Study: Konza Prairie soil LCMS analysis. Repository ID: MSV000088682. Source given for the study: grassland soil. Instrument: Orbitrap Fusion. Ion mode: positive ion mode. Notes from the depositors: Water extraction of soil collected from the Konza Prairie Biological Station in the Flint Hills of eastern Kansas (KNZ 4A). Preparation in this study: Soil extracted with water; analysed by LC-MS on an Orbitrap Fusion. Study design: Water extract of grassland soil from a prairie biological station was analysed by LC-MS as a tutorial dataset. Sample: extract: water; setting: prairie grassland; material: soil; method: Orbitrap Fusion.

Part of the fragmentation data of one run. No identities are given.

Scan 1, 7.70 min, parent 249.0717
top, above 60% of base peak	88.058
high, 25-60%	123.906 / 133.951 / 142.966 / 188.918 / 216.889
mid, 5-25%	69.997 / 73.951 / 115.920 / 124.982 / 125.959 / 147.025 / 149.983 / 158.977 / 160.885 / 168.009 / 171.003 / 176.916 / 184.896 / 204.917 / 206.965 / 212.918

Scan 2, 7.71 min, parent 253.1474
top, above 60% of base peak	118.007 / 118.956 / 188.831
high, 25-60%	96.992 / 140.903 / 158.903 / 160.951 / 175.074 / 176.882 / 178.994 / 192.948 / 197.055 / 206.894
mid, 5-25%	98.940 / 100.942 / 102.965 / 133.125 / 143.066 / 151.063 / 156.802 / 194.774 / 221.091

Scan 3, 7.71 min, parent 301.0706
top, above 60% of base peak	211.049
high, 25-60%	228.918
mid, 5-25%	171.861 / 190.000 / 192.965 / 214.904 / 232.108 / 233.059 / 236.996 / 255.065 / 283.136
low, below 5%	154.008 / 190.861 / 195.172 / 200.139 / 208.971 / 218.759 / 225.158 / 241.197 / 247.292 / 259.127 / 291.039

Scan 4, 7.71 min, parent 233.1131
top, above 60% of base peak	71.925 / 87.972 / 152.040 / 158.812 / 176.861
high, 25-60%	84.915 / 117.909 / 127.049 / 141.962 / 187.015
mid, 5-25%	86.021 / 98.007 / 99.127 / 110.135 / 140.860 / 160.902 / 172.826 / 176.109 / 194.924 / 198.008 / 204.887 / 215.023

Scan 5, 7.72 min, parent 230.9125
top, above 60% of base peak	69.921 / 115.958 / 196.133
high, 25-60%	87.877 / 171.089
mid, 5-25%	109.957 / 124.955 / 125.990 / 136.002 / 149.869 / 189.003 / 195.116 / 213.072
low, below 5%	83.996 / 100.010 / 127.057 / 143.093 / 157.109 / 167.045 / 185.044 / 206.929 / 216.781

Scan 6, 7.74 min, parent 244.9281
top, above 60% of base peak	116.003
high, 25-60%	70.047 / 83.932 / 227.045
mid, 5-25%	100.995 / 114.898 / 128.842 / 132.921 / 139.122 / 148.066 / 154.814 / 159.035 / 165.124 / 171.066 / 180.906 / 184.944 / 186.864 / 189.028 / 195.992 / 202.998 / 209.268 / 212.996

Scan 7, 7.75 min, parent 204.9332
top, above 60% of base peak	176.822
high, 25-60%	158.887
mid, 5-25%	56.900 / 68.915 / 75.983 / 82.880 / 84.014 / 84.926 / 96.055 / 96.972 / 117.001 / 119.026 / 131.057 / 137.018 / 140.889 / 144.112 / 144.912 / 148.989 / 162.919 / 187.036 / 191.031
low, below 5%	172.881

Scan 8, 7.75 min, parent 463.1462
top, above 60% of base peak	359.911
high, 25-60%	342.029 / 359.166
mid, 5-25%	72.978 / 149.078 / 150.008 / 167.014 / 225.007 / 226.128 / 288.943 / 340.978 / 343.953 / 362.861
low, below 5%	214.135 / 222.947 / 271.018 / 280.158 / 283.964 / 299.948 / 300.960 / 310.219 / 324.857

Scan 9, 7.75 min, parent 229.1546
top, above 60% of base peak	69.897
mid, 5-25%	142.058 / 210.959
low, below 5%	59.955 / 95.046 / 95.874 / 108.998 / 113.980 / 118.990 / 136.999 / 141.168 / 151.173 / 165.065 / 169.098 / 178.921 / 196.954 / 211.913

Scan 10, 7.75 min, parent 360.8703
top, above 60% of base peak	214.926 / 232.784 / 296.868
high, 25-60%	116.072 / 186.892 / 204.862 / 251.058 / 287.040
mid, 5-25%	85.072 / 162.998 / 163.815 / 211.071 / 216.859 / 238.923 / 242.905 / 257.072 / 260.950 / 269.129 / 293.177 / 315.001 / 319.369 / 333.280

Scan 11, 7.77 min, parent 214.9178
top, above 60% of base peak	71.964 / 115.931
high, 25-60%	69.946
mid, 5-25%	54.923 / 73.998 / 83.074 / 95.125 / 102.935 / 109.140 / 115.057 / 119.128 / 126.159 / 132.937 / 137.046 / 155.068 / 158.822 / 168.970 / 176.855 / 182.832 / 194.940 / 197.001 / 198.140

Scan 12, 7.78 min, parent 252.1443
top, above 60% of base peak	118.086
mid, 5-25%	57.897 / 58.929 / 88.923 / 99.992 / 177.919
low, below 5%	74.914 / 84.982 / 86.946 / 102.991 / 104.978 / 118.992 / 128.979 / 132.058 / 160.008 / 175.094 / 176.203 / 177.062 / 205.924 / 210.937 / 233.835 / 235.154

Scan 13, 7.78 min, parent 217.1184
top, above 60% of base peak	115.968
high, 25-60%	69.904 / 74.054
mid, 5-25%	55.946
low, below 5%	82.973 / 83.920 / 111.056 / 154.962 / 188.943 / 199.046

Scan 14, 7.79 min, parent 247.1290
top, above 60% of base peak	71.928 / 84.865 / 176.961
high, 25-60%	85.955 / 186.864 / 204.777
mid, 5-25%	84.075 / 102.105 / 102.912 / 120.912 / 127.985 / 130.042 / 130.958 / 139.036 / 148.034 / 190.899 / 201.090 / 214.874 / 233.047
low, below 5%	132.921 / 188.080 / 207.076

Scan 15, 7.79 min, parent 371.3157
top, above 60% of base peak	101.007 / 128.893 / 284.963
high, 25-60%	72.965 / 90.944 / 110.983 / 147.001
mid, 5-25%	56.946 / 70.952 / 158.997 / 176.913 / 190.810 / 199.103 / 204.998 / 233.157 / 268.871 / 270.115 / 282.915 / 289.304 / 293.106 / 298.916 / 325.389

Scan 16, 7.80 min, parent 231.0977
top, above 60% of base peak	115.997 / 196.106
high, 25-60%	69.908 / 87.955 / 124.956 / 171.025
mid, 5-25%	84.050 / 84.930 / 95.019 / 98.975 / 147.009 / 168.023 / 194.920 / 213.097 / 214.208
low, below 5%	71.900 / 105.075 / 127.913 / 136.122 / 140.009 / 184.964 / 187.119

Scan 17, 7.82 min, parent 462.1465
top, above 60% of base peak	358.986
high, 25-60%	340.939
mid, 5-25%	72.895 / 90.862 / 148.983 / 167.005 / 224.971 / 324.962 / 429.013
low, below 5%	223.056 / 284.988 / 342.776 / 360.423 / 361.679

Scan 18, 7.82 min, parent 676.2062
top, above 60% of base peak	260.923 / 335.009
high, 25-60%	172.963
mid, 5-25%	98.907 / 108.962
low, below 5%	154.847 / 163.050

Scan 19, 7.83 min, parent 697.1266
top, above 60% of base peak	381.045 / 535.010
high, 25-60%	236.979 / 398.995
mid, 5-25%	246.726 / 278.927 / 290.998 / 302.987 / 316.964 / 344.929 / 362.913 / 372.856 / 390.915 / 469.776 / 479.108 / 543.280
low, below 5%	253.029 / 254.846 / 315.172 / 401.313 / 415.144 / 450.854

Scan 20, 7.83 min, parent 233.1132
top, above 60% of base peak	71.971 / 87.943 / 127.007 / 152.067
high, 25-60%	117.933 / 141.942 / 187.022 / 204.979
mid, 5-25%	54.894 / 56.898 / 86.020 / 98.099 / 99.073 / 102.909 / 109.940 / 123.996 / 127.946 / 169.117 / 170.094 / 172.949 / 188.992 / 191.072

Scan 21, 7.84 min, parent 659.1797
top, above 60% of base peak	260.934
high, 25-60%	98.923 / 172.972 / 335.013
mid, 5-25%	108.976 / 127.149 / 163.031
low, below 5%	81.061 / 242.923 / 334.228 / 335.650 / 462.398 / 491.661

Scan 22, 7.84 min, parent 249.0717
top, above 60% of base peak	87.879 / 188.903
high, 25-60%	133.999 / 206.836 / 216.862
mid, 5-25%	116.054 / 123.904 / 124.887 / 125.953 / 129.004 / 142.873 / 149.929 / 158.874 / 160.889 / 170.953 / 174.954 / 176.940 / 190.050 / 194.966 / 202.886 / 204.795 / 231.206

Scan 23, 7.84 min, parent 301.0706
top, above 60% of base peak	210.934
high, 25-60%	228.756
mid, 5-25%	190.028 / 194.987 / 215.042 / 255.072 / 268.907 / 272.739
low, below 5%	56.917 / 172.033 / 180.788 / 183.007 / 208.758 / 218.249 / 218.957 / 225.010 / 231.193 / 233.155 / 234.943 / 236.936 / 240.811 / 286.723

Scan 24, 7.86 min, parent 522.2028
top, above 60% of base peak	144.938 / 162.841
high, 25-60%	85.018 / 126.872
mid, 5-25%	108.932 / 181.003
low, below 5%	68.970 / 72.908 / 80.982 / 90.966 / 96.933 / 98.892 / 401.060 / 419.024

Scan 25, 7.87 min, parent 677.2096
top, above 60% of base peak	261.040 / 335.032 / 336.006
high, 25-60%	172.932 / 262.031
mid, 5-25%	98.909 / 109.072 / 173.807
low, below 5%	99.965 / 127.100 / 163.026 / 242.955 / 325.229 / 368.132 / 380.376 / 493.051

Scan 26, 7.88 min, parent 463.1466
top, above 60% of base peak	359.982
high, 25-60%	341.996 / 358.909
mid, 5-25%	72.980 / 148.982 / 150.014 / 166.915 / 167.962 / 215.076 / 223.096 / 224.968 / 226.104 / 325.996 / 341.082 / 356.364 / 370.891 / 429.962
low, below 5%	186.991 / 224.106 / 288.971 / 343.902 / 364.979

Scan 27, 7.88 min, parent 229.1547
top, above 60% of base peak	69.915
high, 25-60%	142.172
mid, 5-25%	83.029 / 132.939
low, below 5%	66.943 / 68.896 / 80.875 / 85.024 / 88.111 / 91.024 / 94.951 / 105.045 / 113.888 / 121.110 / 132.057 / 182.925 / 187.189 / 204.829 / 211.009 / 211.971

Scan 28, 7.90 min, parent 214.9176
top, above 60% of base peak	115.848
high, 25-60%	72.058 / 158.909
mid, 5-25%	69.958 / 74.012 / 83.004 / 88.896 / 95.126 / 116.865 / 132.932 / 151.072 / 154.815 / 156.010 / 160.829 / 169.144 / 183.078 / 198.022 / 198.970
low, below 5%	66.995 / 108.960 / 119.103 / 152.883

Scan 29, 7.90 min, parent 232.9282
top, above 60% of base peak	71.933 / 127.057 / 152.033
high, 25-60%	88.032 / 118.051 / 142.050 / 186.936
mid, 5-25%	82.005 / 86.076 / 97.877 / 98.952 / 102.974 / 109.929 / 120.941 / 128.103 / 170.182 / 172.881 / 174.024 / 189.040 / 190.959 / 198.121 / 204.799

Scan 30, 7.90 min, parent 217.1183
top, above 60% of base peak	115.979
high, 25-60%	69.894 / 73.917
mid, 5-25%	55.896
low, below 5%	110.879 / 114.058 / 154.957 / 189.041

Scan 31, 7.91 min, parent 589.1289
top, above 60% of base peak	381.022 / 399.014
high, 25-60%	236.828
mid, 5-25%	219.011 / 242.914 / 254.795 / 257.026 / 261.162 / 278.867 / 290.939 / 303.173 / 314.916 / 345.082 / 365.199 / 399.782 / 405.812 / 408.026 / 410.943 / 418.654 / 425.008 / 453.061 / 543.032

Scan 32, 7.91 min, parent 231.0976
top, above 60% of base peak	115.941 / 196.026
high, 25-60%	70.005 / 87.955 / 125.063 / 171.020
mid, 5-25%	59.938 / 84.894 / 150.037 / 158.953 / 184.893 / 189.032 / 195.039 / 214.129
low, below 5%	54.933 / 71.979 / 97.116 / 129.155 / 139.052 / 140.855 / 146.926 / 168.103

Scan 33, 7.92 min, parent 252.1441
top, above 60% of base peak	118.045 / 177.039 / 234.084
high, 25-60%	104.059 / 162.054 / 177.967
mid, 5-25%	57.892 / 75.025 / 87.010 / 100.015 / 125.158 / 158.996 / 159.996 / 164.065 / 172.172 / 174.037 / 175.160 / 187.998 / 207.930 / 213.091 / 215.954 / 216.877

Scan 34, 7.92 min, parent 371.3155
top, above 60% of base peak	101.019 / 111.063 / 128.986 / 284.922
high, 25-60%	70.962 / 146.992
mid, 5-25%	72.988 / 90.992 / 148.995 / 186.176 / 186.950 / 215.008 / 217.135 / 231.078 / 239.963 / 268.913 / 272.849 / 280.932 / 292.955 / 298.926 / 324.834 / 354.956

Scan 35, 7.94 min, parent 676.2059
top, above 60% of base peak	260.992 / 335.000
high, 25-60%	172.952
mid, 5-25%	98.865 / 108.911
low, below 5%	145.093 / 154.925 / 163.002 / 335.944

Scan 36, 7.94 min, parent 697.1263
top, above 60% of base peak	381.102 / 398.792
high, 25-60%	479.008 / 535.255 / 543.123
mid, 5-25%	219.269 / 236.899 / 260.944 / 272.844 / 278.986 / 290.979 / 293.066 / 299.165 / 314.936 / 316.962 / 320.882 / 323.051 / 333.039 / 375.176 / 401.019 / 483.192 / 529.100

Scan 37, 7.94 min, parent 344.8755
top, above 60% of base peak	232.955
high, 25-60%	199.921 / 214.855 / 283.267
mid, 5-25%	85.103 / 182.877 / 194.843 / 212.973 / 219.979 / 222.753 / 226.845 / 238.859 / 244.792 / 250.881 / 255.748 / 266.249 / 275.057 / 292.146 / 295.222 / 299.018 / 301.197 / 328.120

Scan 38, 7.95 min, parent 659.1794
top, above 60% of base peak	172.889 / 260.960 / 335.078
high, 25-60%	98.891
mid, 5-25%	108.947 / 127.082 / 401.886 / 434.800
low, below 5%	145.012 / 458.281

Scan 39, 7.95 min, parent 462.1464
top, above 60% of base peak	358.853
high, 25-60%	340.914
mid, 5-25%	72.892 / 90.935 / 148.899 / 166.965 / 225.061 / 324.897
low, below 5%	223.072 / 342.975 / 354.931 / 361.055 / 429.137

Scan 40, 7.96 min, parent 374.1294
top, above 60% of base peak	140.882
mid, 5-25%	80.994 / 84.885 / 96.970 / 108.976 / 127.054 / 144.893 / 158.986 / 180.936
low, below 5%	68.904 / 90.986 / 102.944 / 296.046

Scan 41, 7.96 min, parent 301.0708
top, above 60% of base peak	210.991
high, 25-60%	228.803
mid, 5-25%	215.026 / 225.128 / 255.081
low, below 5%	101.982 / 122.131 / 137.946 / 163.011 / 172.166 / 180.999 / 182.111 / 190.794 / 207.925 / 216.813 / 222.843 / 236.967 / 268.912 / 272.884

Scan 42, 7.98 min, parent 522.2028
top, above 60% of base peak	144.971 / 162.961
high, 25-60%	84.946 / 126.987
mid, 5-25%	68.963 / 91.047 / 109.015 / 181.042 / 353.901 / 400.986 / 419.001
low, below 5%	73.061 / 98.872 / 164.074 / 274.927 / 302.922 / 326.199 / 367.746 / 369.041 / 398.217 / 431.881 / 432.868

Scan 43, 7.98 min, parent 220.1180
top, above 60% of base peak	103.050 / 144.167 / 173.969
high, 25-60%	72.946 / 84.918 / 114.921 / 128.080 / 139.967 / 202.100
mid, 5-25%	76.044 / 82.051 / 83.969 / 104.901 / 132.032 / 162.045 / 185.858

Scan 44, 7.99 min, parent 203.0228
top, above 60% of base peak	99.993 / 114.007
high, 25-60%	158.906
mid, 5-25%	59.969 / 81.933 / 82.951 / 86.033 / 97.057 / 98.034 / 104.934 / 106.925 / 114.976 / 125.022 / 142.963 / 147.139 / 157.100 / 161.028 / 170.041 / 170.995 / 176.908 / 185.109 / 188.983

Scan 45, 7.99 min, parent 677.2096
top, above 60% of base peak	260.927 / 335.102 / 336.038
high, 25-60%	98.877 / 172.850 / 261.900
mid, 5-25%	108.954 / 173.961 / 317.996 / 367.054 / 439.046 / 513.911
low, below 5%	154.906 / 514.768

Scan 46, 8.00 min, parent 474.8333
top, above 60% of base peak	232.898
mid, 5-25%	158.950 / 215.048 / 252.032 / 260.777 / 275.907 / 302.694 / 308.968 / 316.812 / 320.118 / 330.720 / 340.075 / 342.008 / 345.020 / 347.268 / 352.077 / 375.021 / 398.909 / 403.067 / 438.855
low, below 5%	244.955 / 279.980

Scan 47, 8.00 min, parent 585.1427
top, above 60% of base peak	260.984
mid, 5-25%	80.913 / 99.010 / 108.931 / 127.002 / 144.870 / 162.934
low, below 5%	68.948 / 224.913 / 337.171 / 383.141

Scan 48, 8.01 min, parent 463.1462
top, above 60% of base peak	359.902
high, 25-60%	341.953 / 358.968
mid, 5-25%	72.983 / 91.061 / 92.085 / 149.021 / 166.972 / 225.155 / 225.927 / 288.913 / 324.843 / 325.957 / 341.023 / 342.955 / 430.080
low, below 5%	150.012 / 223.052 / 224.145 / 303.020 / 343.880 / 361.870

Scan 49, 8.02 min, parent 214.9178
top, above 60% of base peak	71.940 / 115.993
mid, 5-25%	69.927 / 70.905 / 74.077 / 81.024 / 83.019 / 88.867 / 104.911 / 109.043 / 133.093 / 143.055 / 154.945 / 155.975 / 169.104 / 177.000 / 194.966 / 198.121 / 204.788
low, below 5%	95.123 / 179.949 / 182.189

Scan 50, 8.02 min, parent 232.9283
top, above 60% of base peak	158.868
high, 25-60%	72.017 / 85.942 / 88.033 / 186.924
mid, 5-25%	56.918 / 100.044 / 102.983 / 118.043 / 126.998 / 140.926 / 142.124 / 152.103 / 160.927 / 168.879 / 171.054 / 173.055 / 177.909 / 190.860 / 194.953 / 201.032 / 204.873

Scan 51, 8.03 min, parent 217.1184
top, above 60% of base peak	115.976
high, 25-60%	69.939 / 73.903
mid, 5-25%	55.930
low, below 5%	114.016 / 153.095 / 155.055 / 198.993

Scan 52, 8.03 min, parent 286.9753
top, above 60% of base peak	204.926 / 210.954
high, 25-60%	181.108 / 182.003 / 215.025 / 222.813 / 228.915 / 241.000
mid, 5-25%	116.087 / 153.971 / 162.819 / 166.883 / 168.899 / 187.003 / 189.959 / 190.817 / 198.153 / 208.910 / 219.039 / 226.193 / 226.807 / 236.791

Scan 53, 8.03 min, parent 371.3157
top, above 60% of base peak	111.044 / 128.980 / 284.913
high, 25-60%	101.006 / 147.071
mid, 5-25%	56.924 / 70.953 / 232.941 / 261.098 / 263.823 / 270.010 / 280.990 / 282.947 / 284.292 / 293.295 / 295.729 / 320.993 / 353.076
low, below 5%	229.776 / 247.010 / 271.833 / 319.821

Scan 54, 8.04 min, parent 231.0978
top, above 60% of base peak	87.960 / 115.932 / 195.923
high, 25-60%	59.921 / 69.938 / 125.098 / 171.038
mid, 5-25%	90.074 / 185.145 / 195.170
low, below 5%	109.935 / 126.052 / 132.107 / 138.937 / 140.934 / 153.033 / 154.932 / 160.964 / 168.000 / 188.962 / 199.134 / 213.178

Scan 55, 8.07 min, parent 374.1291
top, above 60% of base peak	140.874
mid, 5-25%	108.941 / 126.991 / 144.994 / 158.940 / 162.948
low, below 5%	80.994 / 94.985 / 96.864 / 144.162 / 181.036

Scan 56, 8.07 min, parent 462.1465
top, above 60% of base peak	358.865
high, 25-60%	340.914
mid, 5-25%	72.927 / 90.944 / 148.987 / 167.042 / 225.075 / 324.888
low, below 5%	222.970 / 342.925 / 360.068 / 429.035

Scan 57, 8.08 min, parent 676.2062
top, above 60% of base peak	335.152
high, 25-60%	172.979 / 260.853
mid, 5-25%	108.885
low, below 5%	127.125 / 243.211 / 320.940 / 333.934

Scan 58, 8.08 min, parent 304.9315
top, above 60% of base peak	204.862
high, 25-60%	186.941 / 201.008 / 210.997 / 214.874 / 228.909 / 258.807 / 272.971
mid, 5-25%	68.897 / 159.050 / 174.935 / 176.962 / 187.886 / 192.110 / 207.165 / 222.840 / 226.865 / 230.929 / 233.095 / 241.060 / 245.132 / 254.868

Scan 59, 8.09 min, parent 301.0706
top, above 60% of base peak	211.019
high, 25-60%	228.940
mid, 5-25%	171.910 / 189.877 / 208.889 / 214.968 / 225.126 / 228.290
low, below 5%	82.938 / 99.034 / 166.992 / 180.813 / 188.905 / 192.947 / 199.935 / 211.859 / 229.924 / 240.994 / 246.981 / 254.874 / 258.730 / 269.037

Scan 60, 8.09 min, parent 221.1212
top, above 60% of base peak	175.009
high, 25-60%	58.889 / 102.990 / 114.998 / 132.960 / 142.908 / 156.980 / 188.976
mid, 5-25%	59.933 / 118.944 / 120.843 / 124.920 / 134.855 / 138.914 / 144.847 / 147.155 / 158.841 / 160.918 / 170.934 / 192.968 / 203.156 / 206.850

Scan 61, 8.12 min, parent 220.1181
top, above 60% of base peak	57.957
mid, 5-25%	59.921 / 84.988 / 103.010 / 144.047 / 174.009 / 202.010
low, below 5%	54.914 / 72.999 / 83.965 / 96.967 / 113.952 / 115.081 / 139.970

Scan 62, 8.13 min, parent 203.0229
top, above 60% of base peak	85.986 / 99.056 / 142.889 / 156.980 / 174.990 / 184.978
high, 25-60%	69.016 / 97.018 / 101.891 / 103.002 / 113.931 / 114.970 / 124.996 / 126.009 / 129.021 / 132.842 / 146.984 / 161.004 / 169.964 / 171.110 / 188.950
mid, 5-25%	92.964

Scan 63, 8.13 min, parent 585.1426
top, above 60% of base peak	260.899
mid, 5-25%	80.964 / 98.913 / 108.906 / 126.924 / 162.893 / 388.822
low, below 5%	322.780 / 382.864
